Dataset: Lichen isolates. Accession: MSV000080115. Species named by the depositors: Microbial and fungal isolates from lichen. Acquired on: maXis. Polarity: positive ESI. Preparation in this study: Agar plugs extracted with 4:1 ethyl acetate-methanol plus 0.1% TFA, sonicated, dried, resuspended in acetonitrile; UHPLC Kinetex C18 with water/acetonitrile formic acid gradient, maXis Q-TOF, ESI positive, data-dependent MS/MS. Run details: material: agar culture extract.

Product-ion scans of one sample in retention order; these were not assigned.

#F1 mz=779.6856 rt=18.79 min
{"mass_to_charge": [156.1299, 158.9601, 163.1450, 171.0085, 173.0785, 190.0926, 199.0335, 299.1469, 334.8899, 341.9485, 350.2753, 363.1751, 373.2607, 373.3568, 375.2126, 400.2824, 463.2251, 481.5078, 541.2719, 597.4907, 679.3275, 699.5085, 731.1555, 738.1409, 757.5976, 758.6113, 776.1315, 777.5544],
 "rel": [86, 94, 62, 71, 78, 62, 67, 75, 70, 92, 63, 76, 67, 63, 73, 62, 86, 68, 63, 63, 70, 65, 67, 71, 65, 90, 84, 100]}

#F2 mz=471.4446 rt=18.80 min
{"mass_to_charge": [107.9667, 159.1860, 177.1659, 181.9473, 186.0913, 217.1209, 226.1721, 278.1928, 299.2605, 311.3368, 361.1943, 379.2752, 388.8226, 391.1729, 401.3103, 410.1736, 413.2102, 429.2868, 443.8779, 452.4283, 469.0429, 469.1722, 469.2670, 469.3248],
 "rel": [73, 52, 52, 63, 58, 100, 52, 56, 55, 59, 58, 61, 82, 49, 52, 70, 51, 55, 59, 35, 55, 90, 77, 93]}

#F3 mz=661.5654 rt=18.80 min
{"mass_to_charge": [123.0906, 131.0789, 159.1157, 169.0854, 181.0973, 231.1950, 232.1432, 241.1776, 279.1695, 289.1057, 311.2876, 321.2361, 353.0669, 441.2988, 443.4126, 481.9096, 486.9206, 493.3312, 507.4702, 545.4005, 559.4800, 563.4129, 580.6096, 657.8643, 657.9612, 658.4078, 658.5280, 659.5261],
 "rel": [58, 66, 49, 63, 52, 54, 48, 54, 67, 63, 48, 51, 48, 52, 49, 57, 56, 60, 58, 49, 54, 49, 51, 53, 63, 70, 87, 100]}

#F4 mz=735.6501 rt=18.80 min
{"mass_to_charge": [200.9501, 207.1846, 210.0217, 217.0975, 227.0409, 237.9832, 246.8417, 253.1317, 256.9297, 261.1417, 272.1810, 315.1761, 319.2126, 319.8501, 321.1975, 399.2001, 448.3589, 455.3263, 538.3726, 544.0906, 563.4561, 609.3556, 633.1949, 649.4484, 720.6086, 733.4453, 733.5349, 733.9349],
 "rel": [60, 62, 82, 83, 58, 78, 68, 63, 57, 89, 69, 78, 69, 68, 72, 57, 58, 60, 80, 66, 63, 72, 100, 57, 68, 58, 88, 71]}

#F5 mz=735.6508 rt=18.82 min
{"mass_to_charge": [101.0582, 109.0800, 133.0848, 191.1725, 199.0897, 201.9642, 217.1049, 238.0907, 302.1041, 315.1656, 321.2362, 399.9401, 410.2583, 429.1879, 441.2878, 441.3323, 442.3028, 474.3681, 535.3753, 574.5259, 604.3843, 654.5353, 676.7313, 690.4167, 697.0783, 699.4343, 713.0584, 731.9684],
 "rel": [81, 73, 71, 70, 59, 67, 97, 81, 70, 60, 60, 100, 60, 62, 65, 75, 60, 70, 63, 62, 67, 70, 73, 76, 60, 65, 60, 60]}

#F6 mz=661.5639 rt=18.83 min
{"mass_to_charge": [160.1467, 189.1581, 191.1780, 217.0986, 243.1318, 244.2969, 277.2144, 333.1550, 349.2481, 366.3147, 410.2624, 411.6623, 431.9589, 441.2905, 442.2986, 462.6813, 525.3154, 572.7527, 596.3336, 615.0826, 640.9458, 641.3439, 641.5052, 645.6047, 657.9511, 658.3953, 658.6404, 659.5236],
 "rel": [58, 48, 49, 100, 61, 70, 60, 55, 67, 47, 51, 53, 60, 65, 55, 48, 47, 49, 49, 70, 59, 51, 52, 49, 69, 53, 57, 69]}

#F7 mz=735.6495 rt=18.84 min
{"mass_to_charge": [171.8266, 215.1402, 217.1058, 225.0482, 236.1447, 252.8785, 265.9621, 288.1523, 317.8742, 317.9487, 321.1791, 357.1398, 362.9439, 383.3363, 441.2780, 442.3028, 455.1140, 553.3210, 580.2789, 653.3953, 664.0245, 677.6169, 693.8453, 694.1861, 721.4958, 725.0015, 731.4247, 733.6780],
 "rel": [63, 56, 74, 58, 48, 49, 52, 54, 53, 51, 47, 47, 52, 68, 100, 47, 46, 47, 58, 51, 65, 48, 47, 67, 53, 65, 51, 51]}

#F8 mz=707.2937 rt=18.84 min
{"mass_to_charge": [68.9947, 109.0280, 121.1005, 138.8466, 144.9771, 145.0527, 157.1038, 161.1387, 200.0963, 209.1516, 225.2244, 226.0525, 243.2094, 243.2406, 251.1661, 304.7005, 317.2642, 369.2609, 370.2648, 387.2750, 388.2763, 426.3231, 441.2963, 581.9292, 612.4861, 704.5507, 705.4753, 705.5592],
 "rel": [9, 8, 12, 8, 10, 9, 9, 8, 8, 8, 16, 8, 8, 8, 8, 8, 8, 23, 10, 38, 15, 8, 10, 9, 10, 12, 100, 17]}

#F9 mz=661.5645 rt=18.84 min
{"mass_to_charge": [121.0611, 135.1175, 175.1347, 210.2611, 217.1066, 234.0818, 244.1414, 252.2649, 261.1385, 310.7506, 320.2133, 349.1774, 365.3707, 389.2544, 437.1696, 438.5022, 441.3007, 493.4241, 496.2575, 501.3379, 512.1030, 518.0923, 528.3668, 560.3184, 594.0370, 616.4357, 657.9307, 659.6299],
 "rel": [34, 34, 44, 36, 100, 43, 39, 35, 32, 42, 32, 29, 34, 40, 34, 42, 37, 38, 33, 31, 36, 34, 36, 31, 43, 37, 45, 46]}

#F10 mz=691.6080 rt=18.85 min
{"mass_to_charge": [130.0874, 135.0042, 141.9664, 145.0538, 166.1353, 174.0723, 214.9767, 217.1070, 260.1296, 302.9120, 371.1682, 384.3891, 441.2947, 448.1230, 470.8334, 496.3373, 524.3989, 529.2821, 533.4155, 555.0170, 599.5065, 603.4209, 628.2169, 675.6083, 688.4197, 689.4802, 689.5159, 689.6191],
 "rel": [27, 37, 30, 26, 33, 32, 38, 100, 29, 38, 28, 28, 43, 28, 33, 27, 30, 31, 27, 34, 33, 30, 29, 28, 29, 40, 41, 47]}

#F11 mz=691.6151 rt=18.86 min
{"mass_to_charge": [125.1482, 139.1117, 157.1038, 203.1596, 217.1078, 221.1008, 277.1793, 280.2180, 302.2010, 311.2877, 383.2896, 384.9239, 406.2894, 407.2286, 420.2795, 521.3408, 564.1833, 576.8228, 585.9835, 620.7223, 636.3188, 640.3112, 645.4429, 648.6069, 663.8041, 678.5912, 680.1734, 689.4529],
 "rel": [46, 51, 69, 55, 94, 51, 45, 46, 48, 51, 44, 51, 45, 45, 43, 70, 48, 52, 46, 51, 45, 45, 46, 51, 46, 42, 43, 100]}

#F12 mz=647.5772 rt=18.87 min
{"mass_to_charge": [110.1113, 151.0371, 173.0760, 173.1492, 181.1295, 214.1517, 217.1000, 236.9957, 247.1483, 281.0415, 311.1191, 341.2717, 348.1703, 354.2834, 372.1273, 375.4016, 380.2836, 383.3168, 391.2005, 445.9560, 455.6747, 490.3036, 512.1481, 631.1085, 631.5385, 644.9576, 645.4752, 645.5959],
 "rel": [35, 27, 33, 33, 32, 30, 100, 34, 32, 27, 29, 38, 31, 27, 26, 32, 26, 28, 29, 36, 32, 37, 30, 32, 31, 28, 50, 40]}

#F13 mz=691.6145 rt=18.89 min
{"mass_to_charge": [216.1016, 217.0182, 217.1150, 232.9869, 274.0820, 274.1446, 304.1240, 311.2946, 313.0316, 342.0110, 388.9991, 392.3112, 416.1078, 432.2856, 493.0350, 509.3728, 525.5479, 527.0408, 532.7490, 539.1347, 567.7055, 648.7486, 657.2313, 663.8705, 675.6909, 682.9424, 689.3180, 689.4658],
 "rel": [91, 67, 70, 64, 72, 73, 61, 72, 69, 75, 76, 100, 70, 70, 70, 66, 64, 66, 64, 61, 61, 93, 64, 63, 72, 67, 82, 76]}

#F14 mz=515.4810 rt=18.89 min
{"mass_to_charge": [142.0019, 205.0474, 219.9983, 265.0314, 265.1415, 267.1220, 270.2635, 271.2427, 293.1329, 312.1941, 327.0766, 378.2371, 379.9149, 425.3250, 476.3466, 488.8415, 499.2989, 501.3466, 502.0598, 503.8228, 511.8372, 513.1978, 513.3060, 513.3405, 513.4008, 513.4397],
 "rel": [74, 68, 60, 56, 61, 68, 56, 58, 92, 60, 100, 74, 56, 71, 61, 60, 65, 65, 69, 66, 66, 61, 56, 53, 45, 94]}

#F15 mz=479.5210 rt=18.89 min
{"mass_to_charge": [97.0475, 119.0809, 125.1059, 159.1207, 163.0713, 214.0701, 271.1607, 274.2336, 287.6828, 289.2444, 321.3254, 348.0885, 414.2627, 421.3611, 423.3660, 425.2101, 433.2751, 441.1984, 441.2969, 442.3022, 461.2510, 461.2910, 461.4267, 461.7655, 462.4332, 476.4769, 477.3784, 477.4174],
 "rel": [12, 15, 12, 13, 13, 14, 16, 14, 14, 13, 53, 14, 14, 26, 17, 14, 14, 13, 77, 23, 27, 13, 100, 13, 20, 15, 16, 19]}

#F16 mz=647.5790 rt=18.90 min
{"mass_to_charge": [114.0915, 162.9087, 217.1050, 218.1044, 241.8085, 339.2902, 340.3017, 367.4277, 376.2812, 381.3010, 383.3167, 384.2914, 438.9231, 455.3304, 487.1840, 488.7491, 502.6710, 503.7022, 517.8249, 592.6019, 604.4918, 604.9567, 611.5830, 643.4421, 644.4016, 644.6265, 645.4354, 645.4998],
 "rel": [42, 33, 80, 58, 31, 61, 33, 28, 28, 29, 28, 33, 37, 36, 29, 30, 29, 28, 41, 33, 29, 38, 31, 36, 33, 40, 32, 100]}

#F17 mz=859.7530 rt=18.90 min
{"mass_to_charge": [156.9541, 203.1056, 215.0613, 258.0665, 300.2838, 316.1591, 326.8678, 335.8046, 363.9112, 379.9731, 385.2205, 393.6881, 399.9121, 406.3414, 440.5298, 441.2965, 442.2525, 442.3022, 443.3006, 455.2880, 495.3533, 589.5344, 689.6002, 728.5477, 786.6847, 856.2145, 857.6893, 858.1757],
 "rel": [6, 6, 6, 5, 7, 6, 6, 5, 7, 6, 7, 5, 6, 6, 6, 100, 6, 19, 15, 7, 6, 5, 5, 6, 6, 7, 6, 9]}

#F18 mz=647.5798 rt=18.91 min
{"mass_to_charge": [133.9748, 150.9881, 158.9602, 165.1696, 170.1611, 213.1656, 217.1035, 218.1015, 261.1276, 304.9692, 352.2560, 355.1792, 365.1234, 434.0876, 461.2569, 465.2191, 471.3518, 478.1815, 478.5036, 511.3422, 538.5944, 593.6442, 603.0885, 603.3525, 613.3859, 633.9865, 645.3132, 645.3519],
 "rel": [38, 35, 37, 34, 39, 36, 100, 39, 40, 38, 41, 39, 38, 33, 35, 36, 35, 33, 37, 38, 33, 43, 33, 36, 43, 37, 38, 38]}

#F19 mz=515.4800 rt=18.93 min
{"mass_to_charge": [158.9950, 173.0759, 190.8944, 213.1129, 236.0831, 239.9795, 262.1392, 266.1629, 272.9822, 303.1872, 304.7313, 333.9686, 339.8571, 364.3246, 364.9669, 385.2160, 406.7260, 408.7836, 415.0280, 427.2474, 432.2435, 436.9192, 455.3054, 460.3248, 501.8852, 507.9178, 513.1926, 513.3447],
 "rel": [33, 73, 32, 30, 33, 35, 32, 40, 31, 40, 40, 40, 31, 42, 32, 32, 31, 49, 35, 33, 35, 39, 32, 31, 35, 35, 34, 100]}

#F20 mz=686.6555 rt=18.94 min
{"mass_to_charge": [116.8845, 133.0869, 149.0208, 173.1489, 185.1095, 210.9944, 215.2040, 221.1330, 261.1348, 269.1486, 270.0276, 271.1472, 285.0051, 299.0603, 299.2255, 313.2706, 329.2392, 353.0813, 355.2386, 369.2642, 371.2327, 374.8238, 384.3833, 521.4716, 596.9596, 678.7974, 683.4214, 683.6281],
 "rel": [69, 68, 61, 87, 69, 69, 93, 68, 54, 59, 56, 68, 55, 61, 63, 86, 54, 70, 100, 68, 63, 61, 59, 55, 55, 62, 96, 85]}

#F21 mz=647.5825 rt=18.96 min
{"mass_to_charge": [64.0432, 217.1030, 219.1015, 363.1480, 399.1557, 414.8172, 417.7651, 455.7758, 460.2095, 470.9448, 498.5335, 504.9350, 515.7023, 521.4489, 534.4492, 544.9907, 551.9025, 555.9588, 579.1326, 596.4637, 602.5059, 627.6572, 640.5869, 643.6279, 643.8804, 644.5154, 645.4677, 645.9644],
 "rel": [62, 92, 56, 64, 60, 59, 59, 54, 56, 62, 56, 59, 61, 60, 70, 56, 55, 56, 55, 62, 62, 72, 74, 67, 56, 61, 100, 69]}

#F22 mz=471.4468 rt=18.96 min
{"mass_to_charge": [129.9850, 173.0808, 184.9011, 195.0023, 230.1458, 248.3068, 251.9484, 279.1956, 285.3076, 319.0136, 332.2904, 337.1439, 337.8568, 347.3421, 360.6983, 366.2683, 406.0800, 410.4632, 421.2258, 428.2794, 433.8546, 434.9870, 437.7849, 445.8626, 469.2933, 469.3253],
 "rel": [18, 41, 20, 19, 20, 18, 23, 24, 19, 22, 18, 18, 19, 17, 22, 18, 21, 21, 24, 15, 31, 18, 18, 26, 49, 100]}

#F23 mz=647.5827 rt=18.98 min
{"mass_to_charge": [129.9875, 164.1073, 164.1557, 176.0682, 247.8276, 287.8888, 317.3705, 331.9899, 353.9425, 397.3968, 427.2645, 430.9418, 477.4810, 510.8561, 511.3510, 512.1254, 516.7476, 528.1608, 529.8957, 549.1577, 551.8005, 584.9046, 589.5537, 601.4277, 613.2822, 642.0394, 645.4626, 645.5199],
 "rel": [100, 74, 81, 62, 75, 60, 71, 63, 94, 62, 71, 69, 69, 62, 65, 60, 79, 68, 62, 66, 78, 63, 85, 85, 82, 65, 68, 94]}

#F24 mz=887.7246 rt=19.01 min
{"mass_to_charge": [107.9666, 129.9874, 219.0841, 279.2026, 295.0953, 299.2672, 333.1039, 363.0801, 387.2777, 392.8709, 441.2928, 442.3038, 443.2909, 465.2917, 467.2582, 469.3252, 470.3364, 474.4242, 571.3672, 615.3141, 617.3101, 618.3142, 673.3757, 701.7200, 721.8107, 770.1601, 830.3846, 885.5495],
 "rel": [41, 42, 45, 40, 46, 51, 45, 41, 49, 43, 89, 51, 40, 46, 73, 100, 44, 46, 40, 40, 57, 41, 75, 42, 43, 42, 41, 52]}

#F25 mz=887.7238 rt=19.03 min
{"mass_to_charge": [122.0989, 158.9675, 162.7943, 208.1940, 261.1254, 272.2366, 313.2286, 315.0063, 345.1205, 383.3062, 393.1865, 444.3893, 445.2875, 455.2774, 465.3689, 469.3203, 470.3338, 505.2083, 533.9345, 606.3376, 617.3079, 618.3096, 632.3284, 673.3694, 685.5377, 851.8322, 883.6880, 885.5606],
 "rel": [61, 66, 49, 53, 57, 51, 54, 57, 58, 53, 59, 52, 76, 89, 53, 100, 86, 59, 51, 65, 59, 99, 52, 54, 54, 51, 51, 51]}

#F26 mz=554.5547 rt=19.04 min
{"mass_to_charge": [109.1007, 113.9404, 133.9770, 177.1130, 188.9828, 215.0466, 255.2670, 299.3601, 313.2744, 327.1976, 328.2075, 337.2538, 343.3213, 403.7497, 455.7295, 461.3334, 470.8675, 492.1911, 520.4274, 532.1931, 533.4518, 537.4345, 538.4305, 540.3319, 545.2328, 551.0291, 551.3517, 554.5537],
 "rel": [18, 23, 19, 18, 20, 20, 20, 22, 20, 32, 17, 20, 17, 26, 17, 20, 21, 21, 21, 17, 18, 100, 42, 17, 20, 20, 22, 28]}

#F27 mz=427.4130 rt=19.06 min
{"mass_to_charge": [99.0615, 122.9626, 144.9172, 173.1023, 177.0466, 216.9215, 230.8955, 244.8508, 246.1949, 253.1032, 258.8216, 263.0974, 301.2157, 328.9617, 361.7240, 368.3858, 370.8000, 371.2294, 385.1821, 385.2368, 391.9092, 395.2890, 406.3213, 408.1205, 423.0911, 424.0290, 425.3256, 425.9081],
 "rel": [65, 65, 52, 68, 63, 59, 51, 72, 57, 61, 51, 72, 57, 71, 51, 61, 52, 60, 51, 93, 53, 56, 52, 100, 51, 52, 63, 68]}

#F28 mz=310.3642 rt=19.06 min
{"mass_to_charge": [80.8868, 109.1361, 113.1306, 125.1370, 151.1496, 159.1308, 170.1585, 171.1776, 176.7872, 184.1681, 198.1332, 198.1866, 207.1416, 212.2039, 226.2141, 240.2352, 249.1892, 267.1318, 268.2626, 268.2978, 269.3042, 271.2853, 282.2772, 291.0411, 295.6974, 307.6954, 308.1571, 310.3683],
 "rel": [8, 9, 10, 8, 8, 9, 13, 10, 8, 22, 9, 13, 11, 16, 8, 16, 9, 10, 13, 100, 20, 8, 10, 10, 8, 8, 16, 9]}

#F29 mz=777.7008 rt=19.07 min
{"mass_to_charge": [58.0462, 129.9875, 167.1449, 185.1315, 207.1273, 217.1062, 231.0589, 232.1644, 234.0939, 246.1327, 328.2293, 362.2445, 364.1808, 371.1566, 461.2953, 466.2325, 484.2848, 489.3125, 544.4527, 550.3475, 592.5293, 605.5182, 692.9805, 694.9307, 695.0252, 711.4648, 733.6653, 775.5458],
 "rel": [55, 55, 66, 56, 51, 60, 61, 55, 56, 64, 55, 78, 57, 60, 56, 64, 64, 60, 52, 63, 51, 100, 55, 61, 63, 57, 69, 55]}

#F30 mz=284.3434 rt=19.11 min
{"mass_to_charge": [186.0890, 191.2169, 197.0846, 201.1453, 211.0906, 219.0641, 239.1518, 243.0330, 259.0592, 261.8921, 262.0532, 265.2200, 265.2686, 268.1417, 282.1375, 282.2779],
 "rel": [28, 28, 42, 28, 41, 28, 34, 28, 28, 28, 35, 29, 40, 39, 28, 100]}

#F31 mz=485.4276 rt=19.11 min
{"mass_to_charge": [149.1308, 153.1134, 189.1722, 239.0872, 242.9213, 243.0950, 253.9023, 288.9677, 292.6908, 311.9277, 313.2718, 313.2965, 333.1993, 344.2791, 348.9327, 349.1893, 353.2509, 362.3193, 367.3255, 377.3715, 406.6593, 441.3016, 442.3010, 445.6585, 477.8823, 482.4331, 483.2441, 483.3211],
 "rel": [25, 28, 27, 24, 28, 25, 27, 27, 22, 21, 21, 21, 25, 29, 25, 27, 24, 22, 21, 25, 22, 100, 42, 21, 23, 30, 31, 25]}

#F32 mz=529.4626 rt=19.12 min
{"mass_to_charge": [142.9358, 147.1152, 176.1135, 180.9103, 205.1875, 217.1098, 226.9575, 265.9627, 283.3020, 307.2006, 321.1477, 337.1415, 350.8536, 359.3328, 383.3176, 417.2462, 474.4081, 474.9371, 486.7109, 489.4325, 512.4103, 512.4509, 517.5137, 525.8183, 526.8228, 527.3678, 527.3999, 527.4308],
 "rel": [48, 52, 44, 55, 55, 100, 47, 52, 45, 44, 57, 46, 40, 40, 52, 50, 48, 44, 50, 60, 44, 48, 43, 48, 50, 82, 72, 47]}

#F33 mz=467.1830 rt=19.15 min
{"mass_to_charge": [133.0870, 145.8819, 166.9880, 217.9838, 237.1059, 238.0875, 239.1469, 258.1432, 269.9528, 273.2786, 299.2914, 302.0867, 319.2381, 343.1934, 355.2616, 378.8643, 379.8372, 383.3114, 385.2712, 388.1556, 393.6880, 401.2863, 421.6594, 447.4110, 449.3864, 450.3857, 465.2125, 465.3726],
 "rel": [64, 56, 58, 53, 61, 53, 100, 54, 65, 69, 55, 49, 53, 55, 56, 54, 53, 64, 51, 79, 59, 52, 71, 71, 64, 53, 82, 84]}

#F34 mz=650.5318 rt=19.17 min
{"mass_to_charge": [115.1142, 128.9074, 185.0286, 217.1045, 235.1518, 235.2037, 280.8980, 287.1194, 315.0914, 335.2142, 339.2840, 350.1561, 383.3133, 389.2073, 393.3092, 436.2713, 462.3389, 492.4962, 518.0651, 527.7905, 563.4665, 610.4959, 622.7170, 646.7784, 647.4359, 647.9329, 648.4407, 648.9243],
 "rel": [22, 26, 22, 62, 22, 19, 23, 19, 23, 19, 47, 21, 21, 19, 26, 21, 20, 29, 22, 19, 26, 19, 23, 22, 100, 21, 45, 21]}

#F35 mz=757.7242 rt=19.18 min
{"mass_to_charge": [101.0462, 164.0105, 184.0688, 214.9592, 232.9839, 265.2551, 297.0337, 305.1245, 325.2580, 327.7861, 336.8449, 339.1390, 339.2868, 340.1953, 340.2911, 380.8038, 441.2975, 442.2997, 503.1219, 514.2580, 566.5066, 670.5793, 742.5439, 745.5509, 755.4443, 755.5042, 755.7053, 755.8129],
 "rel": [7, 8, 8, 8, 8, 7, 7, 7, 7, 7, 9, 7, 100, 7, 23, 8, 26, 18, 8, 8, 8, 8, 7, 7, 7, 7, 10, 7]}

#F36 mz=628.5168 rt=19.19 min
{"mass_to_charge": [72.0682, 129.0882, 155.1021, 211.0004, 215.1431, 265.9459, 302.2148, 314.7735, 317.9487, 329.1892, 332.0947, 337.1408, 357.3316, 360.2493, 381.2273, 393.3013, 441.2887, 489.3566, 541.0867, 559.3765, 604.4039, 613.4893, 618.3940, 624.6952, 625.3939, 625.6321, 625.9346, 626.5408],
 "rel": [74, 70, 56, 67, 66, 61, 67, 57, 70, 69, 60, 63, 56, 61, 74, 61, 90, 66, 63, 60, 66, 64, 69, 63, 69, 100, 74, 87]}

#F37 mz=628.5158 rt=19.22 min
{"mass_to_charge": [105.9988, 118.1208, 146.1151, 159.0479, 164.9216, 177.1102, 215.1518, 293.1158, 340.3545, 349.2591, 357.2224, 359.3696, 389.2621, 548.8405, 559.5034, 567.8715, 617.6813, 624.6491, 625.2921, 625.3852, 625.5160, 625.6295, 626.1184, 626.3824, 626.4243, 626.4789, 626.5513, 626.9205],
 "rel": [34, 55, 32, 43, 31, 31, 33, 39, 32, 32, 33, 39, 32, 40, 34, 38, 40, 41, 34, 33, 47, 100, 32, 35, 46, 32, 68, 33]}

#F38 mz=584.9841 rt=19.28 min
{"mass_to_charge": [105.0706, 151.1447, 173.0786, 177.1156, 199.1319, 259.1676, 261.2029, 283.2813, 284.2569, 285.1199, 327.2927, 333.3004, 441.2823, 517.4177, 532.5793, 535.3478, 541.4427, 544.9810, 581.4369, 582.4118],
 "rel": [44, 49, 53, 59, 61, 50, 44, 58, 44, 44, 44, 47, 42, 40, 47, 57, 43, 59, 37, 100]}

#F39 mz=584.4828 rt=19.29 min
{"mass_to_charge": [109.0654, 122.0946, 146.0550, 161.0824, 173.0768, 237.1426, 247.8840, 291.1497, 325.1358, 341.3010, 357.3352, 371.2294, 385.2244, 479.9804, 485.3452, 489.1055, 489.2904, 501.9929, 527.4200, 529.1445, 534.6800, 538.3725, 566.5064, 581.5402, 581.7322, 581.9161, 582.4034, 582.5436],
 "rel": [45, 59, 37, 40, 100, 38, 40, 41, 50, 49, 45, 42, 47, 38, 39, 37, 60, 38, 49, 39, 42, 40, 40, 39, 57, 58, 82, 46]}

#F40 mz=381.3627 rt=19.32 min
{"mass_to_charge": [128.0771, 183.9526, 201.8962, 215.1458, 251.1533, 263.1974, 274.1741, 285.2944, 295.0850, 311.8846, 333.3109, 372.0310, 379.1650],
 "rel": [71, 64, 100, 66, 61, 90, 80, 83, 69, 80, 75, 97, 64]}

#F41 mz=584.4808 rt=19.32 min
{"mass_to_charge": [123.0795, 165.1183, 173.0836, 176.0311, 197.0812, 217.0997, 226.9448, 276.1582, 310.9574, 311.7229, 313.2776, 315.1406, 317.2852, 327.2888, 372.2805, 393.2891, 407.2202, 477.9766, 499.7790, 507.0888, 511.2832, 524.0521, 537.9428, 541.4527, 579.5451, 581.3796, 581.9239, 582.4025],
 "rel": [65, 96, 88, 98, 81, 70, 67, 84, 82, 77, 65, 72, 88, 70, 63, 61, 100, 70, 81, 81, 65, 70, 98, 89, 63, 82, 72, 77]}

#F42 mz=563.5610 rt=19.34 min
{"mass_to_charge": [91.1180, 134.9994, 156.0825, 175.1292, 177.0942, 181.9525, 217.0943, 217.2673, 227.1787, 294.2684, 295.0268, 314.3426, 325.2576, 332.2253, 338.2339, 359.1996, 362.2007, 389.8746, 437.3439, 471.8915, 481.1624, 499.4319, 550.5292, 560.3753, 560.5182, 561.1451, 561.3943, 561.4627],
 "rel": [32, 39, 35, 32, 38, 33, 42, 36, 34, 42, 33, 34, 38, 34, 38, 33, 34, 34, 45, 34, 37, 33, 37, 78, 52, 35, 100, 56]}

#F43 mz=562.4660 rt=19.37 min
{"mass_to_charge": [127.1106, 162.8808, 167.1089, 173.0706, 177.1076, 183.0065, 221.1659, 299.2536, 311.0559, 392.2206, 413.2412, 439.7575, 440.3127, 451.3981, 501.4715, 505.3384, 518.9351, 521.2180, 524.4444, 539.8420, 555.3734, 556.8799, 559.3761, 559.5198, 559.8766, 560.3896, 560.4415, 560.5130],
 "rel": [30, 26, 29, 29, 26, 28, 34, 46, 30, 34, 33, 34, 30, 26, 30, 26, 27, 28, 28, 27, 38, 37, 100, 94, 45, 45, 60, 60]}

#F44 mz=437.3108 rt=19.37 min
{"mass_to_charge": [149.1353, 173.0706, 181.9715, 193.0178, 215.1606, 225.8071, 233.2604, 234.9687, 251.0904, 269.0805, 274.9591, 296.1014, 301.3193, 315.3069, 321.3146, 339.3456, 357.3546, 359.3584, 375.1972, 379.3139, 416.9771, 419.3619, 433.4036, 434.3156, 434.3612, 435.2160, 435.3074, 435.3655],
 "rel": [47, 34, 39, 38, 35, 32, 43, 39, 33, 45, 36, 32, 46, 38, 33, 31, 100, 34, 33, 36, 32, 38, 59, 37, 63, 61, 46, 59]}

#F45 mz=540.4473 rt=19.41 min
{"mass_to_charge": [93.0679, 103.0727, 149.0258, 207.0985, 232.9776, 239.1480, 254.1331, 258.0823, 259.1096, 281.2921, 282.2758, 293.2793, 299.2574, 302.9138, 314.2720, 357.3275, 392.2084, 435.2074, 441.2943, 467.3114, 489.0304, 497.8099, 500.4644, 520.5817, 524.4713, 529.3822, 537.8710, 538.5304],
 "rel": [44, 53, 38, 50, 44, 37, 46, 36, 40, 38, 84, 40, 67, 49, 36, 36, 39, 37, 100, 47, 41, 44, 56, 38, 48, 38, 66, 45]}

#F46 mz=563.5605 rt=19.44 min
{"mass_to_charge": [123.0817, 130.1281, 173.0828, 194.1697, 243.2372, 266.1730, 267.1057, 282.2738, 299.2551, 299.2879, 329.2649, 331.2251, 337.1260, 361.3757, 363.2736, 420.8874, 445.2835, 448.2280, 471.4206, 521.2996, 523.2052, 547.4332, 547.5078, 559.5269, 560.2285, 560.4205, 561.4000, 561.5292],
 "rel": [42, 53, 39, 42, 46, 47, 50, 44, 70, 43, 48, 63, 44, 43, 42, 41, 43, 50, 42, 39, 49, 58, 56, 46, 40, 77, 100, 39]}

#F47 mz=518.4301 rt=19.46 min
{"mass_to_charge": [107.9670, 124.0822, 167.0683, 187.9236, 197.9743, 217.1099, 254.1424, 273.2105, 280.8990, 315.0960, 317.9285, 321.1730, 342.6898, 351.1524, 364.7292, 374.2700, 388.2708, 388.7886, 401.3795, 464.3496, 478.3321, 497.5901, 502.8468, 507.3528, 515.3517, 515.8664, 516.3662, 516.8581],
 "rel": [44, 53, 54, 46, 60, 40, 71, 50, 53, 46, 46, 46, 49, 41, 52, 49, 61, 54, 47, 43, 41, 47, 40, 44, 85, 50, 100, 48]}

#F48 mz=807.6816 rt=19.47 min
{"mass_to_charge": [95.9316, 146.1121, 218.9171, 223.1482, 265.9603, 266.9279, 268.1974, 270.9684, 301.1822, 303.1472, 375.2949, 381.3063, 382.1189, 416.3570, 442.2987, 451.2179, 474.4694, 521.9016, 531.2591, 556.2245, 604.5527, 637.1345, 654.7972, 717.6224, 726.8914, 745.5860, 803.5673, 805.7639],
 "rel": [86, 73, 68, 63, 92, 63, 75, 80, 78, 63, 66, 69, 66, 71, 64, 63, 100, 80, 63, 71, 66, 63, 71, 64, 92, 73, 68, 75]}

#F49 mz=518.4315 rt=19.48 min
{"mass_to_charge": [87.1205, 155.1024, 159.1161, 169.9097, 210.1115, 211.0935, 232.1289, 239.1364, 252.2654, 254.1396, 296.0918, 381.2902, 395.2346, 395.7234, 396.2163, 409.2439, 419.3017, 427.2202, 477.3020, 505.0442, 507.8551, 515.2456, 515.3504, 515.8661, 516.3621, 516.4183, 516.8755],
 "rel": [20, 20, 23, 30, 23, 21, 28, 23, 20, 24, 23, 25, 19, 33, 36, 22, 24, 24, 22, 22, 24, 20, 100, 58, 67, 20, 26]}

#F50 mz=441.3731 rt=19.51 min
{"mass_to_charge": [107.9771, 129.9876, 175.9522, 187.1817, 197.2240, 271.2361, 272.2206, 276.7940, 277.0092, 329.1859, 331.0227, 333.1661, 343.4188, 354.1787, 380.8002, 380.9944, 389.8360, 397.3734, 402.0925, 402.2920, 421.3575, 422.3606, 426.1549, 432.8117, 438.2426, 438.4078, 438.9861, 439.3502],
 "rel": [36, 47, 37, 34, 33, 37, 34, 50, 39, 45, 36, 43, 48, 38, 34, 42, 34, 42, 35, 35, 34, 36, 39, 38, 100, 51, 34, 39]}

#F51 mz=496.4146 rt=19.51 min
{"mass_to_charge": [125.1327, 132.9059, 155.1047, 173.0798, 216.9716, 217.1006, 232.9355, 245.2187, 254.1398, 320.3239, 345.2172, 352.1217, 353.2542, 357.3281, 371.0304, 409.8878, 418.2341, 429.4727, 455.3131, 475.4172, 477.3945, 478.4194, 480.9624, 485.3501, 493.2280, 493.8490, 494.3200, 494.5272],
 "rel": [71, 74, 60, 63, 69, 90, 72, 61, 60, 76, 65, 71, 58, 58, 71, 60, 60, 63, 100, 71, 60, 61, 61, 69, 60, 69, 61, 93]}
